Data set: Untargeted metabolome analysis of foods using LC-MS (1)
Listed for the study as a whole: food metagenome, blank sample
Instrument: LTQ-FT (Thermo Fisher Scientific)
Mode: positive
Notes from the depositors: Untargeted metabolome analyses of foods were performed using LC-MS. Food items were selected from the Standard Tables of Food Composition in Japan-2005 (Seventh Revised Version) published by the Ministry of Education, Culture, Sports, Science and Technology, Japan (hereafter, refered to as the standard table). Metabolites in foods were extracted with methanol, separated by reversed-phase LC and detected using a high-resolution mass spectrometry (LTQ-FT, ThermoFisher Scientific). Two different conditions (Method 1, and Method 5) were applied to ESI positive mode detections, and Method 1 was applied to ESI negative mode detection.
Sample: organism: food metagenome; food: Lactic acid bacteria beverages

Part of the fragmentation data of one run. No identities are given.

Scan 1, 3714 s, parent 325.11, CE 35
'308.332','5' '307.232','34' '289.017','21' '270.734','3' '269.121','86'
'268.119','100' '265.248','4'

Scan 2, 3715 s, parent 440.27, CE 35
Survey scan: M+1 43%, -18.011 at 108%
'422.396','48' '421.793','61' '403.938','100' '397.248','19' '379.426','16'
'347.156','17' '309.177','21' '290.943','15' '280.997','26' '157.200','19'

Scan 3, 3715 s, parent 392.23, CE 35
'374.694','100' '373.743','63' '360.903','52' '357.328','75' '343.210','46'
'328.917','49' '272.976','37' '199.254','46' '166.820','93' '115.136','42'

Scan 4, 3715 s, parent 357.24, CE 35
'339.263','100' '320.709','5' '316.255','5' '181.152','3'

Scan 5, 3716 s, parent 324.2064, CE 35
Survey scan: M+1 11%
'268.137','100'

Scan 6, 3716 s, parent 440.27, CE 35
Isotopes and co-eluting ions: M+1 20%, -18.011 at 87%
'430.878','18' '422.213','100' '411.950','33' '404.047','40' '391.319','10'
'380.117','14' '353.256','9' '348.382','15' '309.239','17' '281.321','20'

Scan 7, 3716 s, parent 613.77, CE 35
'596.464','28' '595.723','30' '581.516','89' '567.373','62' '565.920','100'
'547.441','23' '519.078','37' '469.957','21' '384.843','20' '371.364','28'

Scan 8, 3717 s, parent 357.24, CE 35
'340.039','4' '339.235','100' '321.994','5' '321.155','14' '311.263','4'
'297.363','3' '167.195','5'

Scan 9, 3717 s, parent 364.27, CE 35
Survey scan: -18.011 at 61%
'346.855','69' '346.015','100' '328.094','28' '318.176','26' '305.110','40'
'277.998','52' '273.338','22' '244.918','36' '185.166','25' '171.025','21'

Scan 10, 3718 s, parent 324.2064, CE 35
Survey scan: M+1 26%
'268.202','100' '212.078','3'

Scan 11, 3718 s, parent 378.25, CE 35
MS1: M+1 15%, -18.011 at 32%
'361.225','96' '360.363','100' '342.831','75' '328.901','20' '271.147','18'
'233.244','23' '207.059','20' '157.012','18' '151.029','24' '140.979','26'

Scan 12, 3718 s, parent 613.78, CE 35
'595.408','25' '576.829','23' '572.694','19' '570.532','43' '553.313','19'
'440.979','100' '321.099','37' '309.308','29' '308.266','55'

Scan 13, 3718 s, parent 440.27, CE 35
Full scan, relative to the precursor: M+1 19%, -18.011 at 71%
'422.176','63' '409.690','36' '403.966','100' '388.957','33' '383.941','31'
'376.080','32' '308.920','51' '307.208','60' '247.296','35' '161.093','33'

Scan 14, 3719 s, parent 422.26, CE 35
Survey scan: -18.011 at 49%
'404.310','79' '391.299','29' '386.651','100' '373.033','53' '368.035','23'
'355.129','25' '331.959','42' '330.807','25' '311.243','27' '297.015','60'

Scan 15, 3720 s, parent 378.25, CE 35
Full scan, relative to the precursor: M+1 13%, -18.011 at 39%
'361.121','94' '360.266','100' '343.037','63' '337.294','30' '331.988','20'
'329.175','52' '291.086','45' '183.131','52' '125.103','27' '123.017','23'

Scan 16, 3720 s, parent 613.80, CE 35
'604.502','15' '595.225','100' '593.968','24' '569.524','13' '551.305','27'
'540.021','16' '499.115','23' '447.270','15' '397.078','18' '240.898','14'

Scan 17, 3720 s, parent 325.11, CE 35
'307.226','27' '288.947','18' '279.011','5' '271.114','5' '269.228','100'
'268.118','87' '252.825','3' '247.247','6'

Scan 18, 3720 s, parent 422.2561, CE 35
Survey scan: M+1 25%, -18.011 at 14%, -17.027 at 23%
'405.111','72' '404.225','100' '391.048','44' '387.216','76' '377.132','50'
'362.304','34' '355.410','38' '337.183','51' '264.329','38' '142.958','51'

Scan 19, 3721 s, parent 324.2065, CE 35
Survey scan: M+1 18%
'307.237','36' '289.054','16' '270.921','4' '269.268','100' '268.168','32'
'163.053','3'

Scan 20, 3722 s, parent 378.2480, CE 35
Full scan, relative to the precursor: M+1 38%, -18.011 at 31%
'361.086','41' '360.164','100' '346.966','10' '343.191','16' '337.185','15'
'332.305','9' '328.946','11' '307.047','10' '203.083','10' '151.120','9'

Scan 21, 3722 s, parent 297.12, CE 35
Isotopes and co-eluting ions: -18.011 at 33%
'279.705','4' '279.069','100' '260.990','37' '251.055','12' '242.959','27'
'237.044','9' '207.187','4'

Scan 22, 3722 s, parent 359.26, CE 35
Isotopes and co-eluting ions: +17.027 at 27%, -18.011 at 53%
'342.083','8' '341.237','100' '336.097','3' '317.981','6' '310.282','9'
'305.174','8' '275.122','4' '251.284','9' '175.165','6' '119.054','5'

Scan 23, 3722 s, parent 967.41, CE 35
'948.655','58' '944.656','84' '859.569','24' '667.578','26' '431.491','100'

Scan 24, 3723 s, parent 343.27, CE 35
'325.264','100' '307.289','5'

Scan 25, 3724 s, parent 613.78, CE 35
'605.021','89' '596.722','38' '586.629','100' '583.857','67' '567.156','63'
'553.278','53' '539.174','46' '527.648','44' '468.993','54' '397.207','37'

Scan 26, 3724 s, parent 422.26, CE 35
'405.169','74' '404.174','70' '386.807','100' '373.293','35' '372.667','38'
'369.308','57' '355.279','34' '337.199','79' '279.349','58' '275.048','33'

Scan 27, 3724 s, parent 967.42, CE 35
'951.751','79' '870.764','35' '854.644','82' '497.283','100'

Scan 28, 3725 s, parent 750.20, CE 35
'742.178','32' '732.200','24' '731.546','9' '727.260','100' '721.792','57'
'712.190','5' '406.269','11' '244.775','13'

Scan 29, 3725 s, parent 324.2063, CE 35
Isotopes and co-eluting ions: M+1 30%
'307.163','30' '288.927','11' '270.872','4' '269.172','100' '268.172','27'

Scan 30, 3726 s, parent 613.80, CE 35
'596.449','19' '594.760','42' '578.207','46' '577.047','31' '569.369','42'
'554.175','44' '494.066','37' '284.222','100' '279.028','22' '230.860','73'

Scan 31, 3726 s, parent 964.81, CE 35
'944.409','25' '926.688','100'

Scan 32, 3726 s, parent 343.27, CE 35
'325.268','100'

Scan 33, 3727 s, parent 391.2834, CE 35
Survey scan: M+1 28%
'374.879','28' '373.912','44' '357.076','36' '343.240','47' '301.219','24'
'279.951','29' '260.862','29' '167.992','34' '149.943','22' '149.011','100'

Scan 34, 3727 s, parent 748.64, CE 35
'739.112','100' '730.549','16' '717.232','42' '710.136','7' '704.093','15'
'695.387','23' '395.290','20'

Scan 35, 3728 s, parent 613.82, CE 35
'596.125','58' '595.235','51' '563.036','50' '560.392','28' '553.846','36'
'538.052','54' '491.831','41' '483.800','100' '381.009','40' '338.941','29'

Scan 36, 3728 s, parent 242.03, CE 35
'224.982','18' '224.154','38' '218.998','6' '214.104','13' '200.851','100'
'197.833','5' '196.087','7' '195.062','7' '186.205','5' '155.050','9'

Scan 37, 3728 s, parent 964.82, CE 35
'950.695','16' '925.543','30' '921.014','100' '798.987','30' '781.682','19'
'690.053','32' '537.479','9'

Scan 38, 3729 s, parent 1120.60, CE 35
'1066.759','100'

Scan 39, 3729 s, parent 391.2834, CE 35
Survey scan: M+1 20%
'375.268','15' '374.241','43' '357.088','54' '343.142','27' '302.032','16'
'279.350','26' '278.745','23' '261.818','16' '203.156','20' '149.025','100'

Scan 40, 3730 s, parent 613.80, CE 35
'595.991','79' '595.088','56' '576.225','37' '557.725','64' '553.601','67'
'548.728','43' '537.436','75' '521.690','40' '465.021','38' '408.377','100'

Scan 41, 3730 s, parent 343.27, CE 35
'325.228','100' '307.168','4'

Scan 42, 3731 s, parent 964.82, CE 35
'911.898','20' '863.604','100' '742.531','6'

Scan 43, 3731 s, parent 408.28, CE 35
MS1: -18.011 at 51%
'391.434','84' '373.198','66' '372.326','100' '363.386','45' '359.182','38'
'341.355','25' '329.165','31' '323.048','34' '318.174','39' '138.967','38'

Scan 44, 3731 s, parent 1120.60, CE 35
'953.663','100'

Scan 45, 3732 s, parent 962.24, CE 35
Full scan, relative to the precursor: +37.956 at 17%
'943.816','57' '732.940','100' '639.345','28'

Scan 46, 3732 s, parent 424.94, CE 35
'407.347','100' '405.974','29' '388.967','15' '380.026','15' '367.451','16'
'365.292','24' '354.377','30' '339.345','15' '334.668','29' '180.985','19'

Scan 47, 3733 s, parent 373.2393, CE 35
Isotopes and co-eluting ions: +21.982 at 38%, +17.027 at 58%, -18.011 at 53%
'356.034','21' '355.183','100' '343.076','8' '337.313','16' '309.301','9'
'301.155','9' '296.693','10' '243.111','10' '226.910','10' '132.957','9'

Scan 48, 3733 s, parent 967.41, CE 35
'835.446','100' '492.355','53' '388.009','82'

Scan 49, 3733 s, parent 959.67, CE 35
'944.626','54' '941.239','47' '911.599','47' '902.821','100' '879.177','67'
'853.422','31' '816.947','29' '704.564','81' '645.977','26' '445.409','41'

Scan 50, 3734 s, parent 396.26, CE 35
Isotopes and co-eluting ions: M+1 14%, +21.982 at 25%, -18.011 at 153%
'379.338','36' '378.291','100' '366.304','10' '335.691','10' '317.129','7'
'305.873','18' '254.171','17' '199.114','8' '189.154','8' '181.155','7'

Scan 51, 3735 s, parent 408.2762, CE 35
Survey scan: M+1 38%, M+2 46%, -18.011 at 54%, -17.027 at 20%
'399.292','17' '391.225','75' '390.333','100' '373.274','16' '372.077','16'
'359.242','15' '341.330','38' '337.282','27' '336.221','16' '278.112','14'

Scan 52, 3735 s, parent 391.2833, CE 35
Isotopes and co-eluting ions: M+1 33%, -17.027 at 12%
'375.032','68' '374.150','83' '357.106','56' '343.199','72' '279.913','100'
'279.034','60' '261.099','42' '167.897','70' '150.026','35' '149.112','47'

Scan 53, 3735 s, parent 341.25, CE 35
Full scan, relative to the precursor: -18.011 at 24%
'323.236','100' '320.082','4' '305.325','5' '297.364','3' '250.981','4'
'247.102','3' '238.945','3' '163.121','3'

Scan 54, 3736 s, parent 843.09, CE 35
'834.858','51' '824.551','79' '786.074','36' '763.292','29' '761.349','46'
'749.641','37' '736.181','30' '653.268','100' '596.489','43' '561.050','70'

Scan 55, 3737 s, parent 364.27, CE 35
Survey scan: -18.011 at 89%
'347.105','77' '346.288','88' '329.168','84' '322.346','23' '315.199','21'
'305.235','100' '300.866','20' '202.974','31' '185.064','22' '171.027','25'

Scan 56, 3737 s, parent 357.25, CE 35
'339.267','100' '321.329','12' '315.850','3'

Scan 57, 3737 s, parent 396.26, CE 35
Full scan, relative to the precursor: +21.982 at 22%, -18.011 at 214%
'386.465','23' '379.334','85' '378.420','100' '366.066','60' '361.171','30'
'354.994','27' '346.845','49' '248.270','25' '241.150','23' '122.986','27'

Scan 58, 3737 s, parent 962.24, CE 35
'925.979','62' '916.623','40' '908.626','76' '900.153','100' '731.753','27'
'571.425','68' '555.581','74' '488.300','21' '404.422','27'

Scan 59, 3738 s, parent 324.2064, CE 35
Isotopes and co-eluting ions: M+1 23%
'268.200','100' '212.150','4'

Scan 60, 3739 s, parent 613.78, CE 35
'605.259','46' '596.234','100' '595.271','90' '586.532','43' '585.675','33'
'578.153','25' '433.450','46' '427.245','35' '376.853','21' '279.280','34'
